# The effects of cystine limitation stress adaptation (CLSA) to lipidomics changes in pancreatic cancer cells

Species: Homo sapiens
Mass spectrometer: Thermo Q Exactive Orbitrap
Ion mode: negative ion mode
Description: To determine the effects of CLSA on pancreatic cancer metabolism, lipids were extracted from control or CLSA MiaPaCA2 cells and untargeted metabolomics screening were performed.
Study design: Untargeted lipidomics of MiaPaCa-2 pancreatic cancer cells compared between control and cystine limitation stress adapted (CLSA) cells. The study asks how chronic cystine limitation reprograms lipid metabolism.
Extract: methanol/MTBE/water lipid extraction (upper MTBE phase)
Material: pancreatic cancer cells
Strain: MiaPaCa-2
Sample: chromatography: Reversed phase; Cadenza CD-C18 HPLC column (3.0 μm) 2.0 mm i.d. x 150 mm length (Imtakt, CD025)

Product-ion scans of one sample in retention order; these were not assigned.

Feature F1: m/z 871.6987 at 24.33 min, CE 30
ProductMz:
168.0440; 811.6741; 281.2492; 78.9594; 253.2178; 152.9971; 61.9882; 365.3421; 366.3463; 812.6732
int:
100; 85; 41; 41; 23; 17; 13; 12; 12; 11

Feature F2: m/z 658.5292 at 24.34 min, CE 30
ProductMz:
61.9882; 421.1110; 523.2812; 107.9252; 155.1706; 191.0218; 378.9242; 165.1133
int:
100; 52; 52; 49; 46; 45; 42; 41

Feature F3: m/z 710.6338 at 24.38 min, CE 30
ProductMz:
61.9882; 622.5870; 693.8864; 549.7574; 212.9083
int:
100; 98; 97; 93; 81

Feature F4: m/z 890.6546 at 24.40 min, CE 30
ProductMz:
241.0125; 890.6545; 259.0225; 78.9594; 61.9882; 227.7732; 856.2671; 598.0347; 492.7596; 546.6089
int:
100; 68; 26; 13; 10; 9; 8; 8; 8; 8

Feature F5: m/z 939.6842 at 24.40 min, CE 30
ProductMz:
112.9867; 811.6708; 227.7786; 719.7820; 431.4502; 854.5311; 837.1041; 240.9300; 908.0474; 429.2772
int:
100; 10; 3; 3; 3; 2; 2; 2; 2; 2

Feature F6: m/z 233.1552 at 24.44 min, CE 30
ProductMz:
233.1550; 83.0507
int:
100; 2

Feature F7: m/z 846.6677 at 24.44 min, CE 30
ProductMz:
255.2332; 337.3117; 152.9969; 78.9594; 340.3301; 281.2487; 339.3267; 548.4080; 227.2022; 786.6561
int:
100; 46; 8; 8; 8; 7; 6; 5; 5; 4

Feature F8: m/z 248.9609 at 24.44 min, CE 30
ProductMz:
112.9867; 228.9898; 103.9212
int:
100; 3; 3

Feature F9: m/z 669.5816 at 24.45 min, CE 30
ProductMz:
61.9882; 97.2611; 70.5225; 518.4958; 90.4887; 260.4812; 312.3571; 70.5242; 69.2295; 73.3313
int:
100; 8; 8; 5; 4; 4; 4; 4; 4; 3

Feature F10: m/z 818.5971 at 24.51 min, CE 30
ProductMz:
255.2334; 339.3274; 152.9968; 78.9594; 475.3208; 675.0909; 761.7520; 745.6974; 562.7211; 287.2408
int:
100; 87; 43; 13; 11; 7; 7; 7; 7; 6

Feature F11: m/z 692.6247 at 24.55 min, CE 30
ProductMz:
390.3749; 61.9882; 646.6150; 531.4114; 294.3044; 547.6450; 636.8494; 50.9942; 346.6599; 138.9783
int:
100; 40; 29; 27; 25; 24; 24; 24; 23; 23

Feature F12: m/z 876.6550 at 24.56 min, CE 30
ProductMz:
331.2647; 365.3427; 332.2672; 281.2488; 287.2740; 850.3332; 407.0028; 645.0612; 624.3089; 624.5159
int:
100; 50; 7; 6; 6; 5; 5; 5; 5; 4
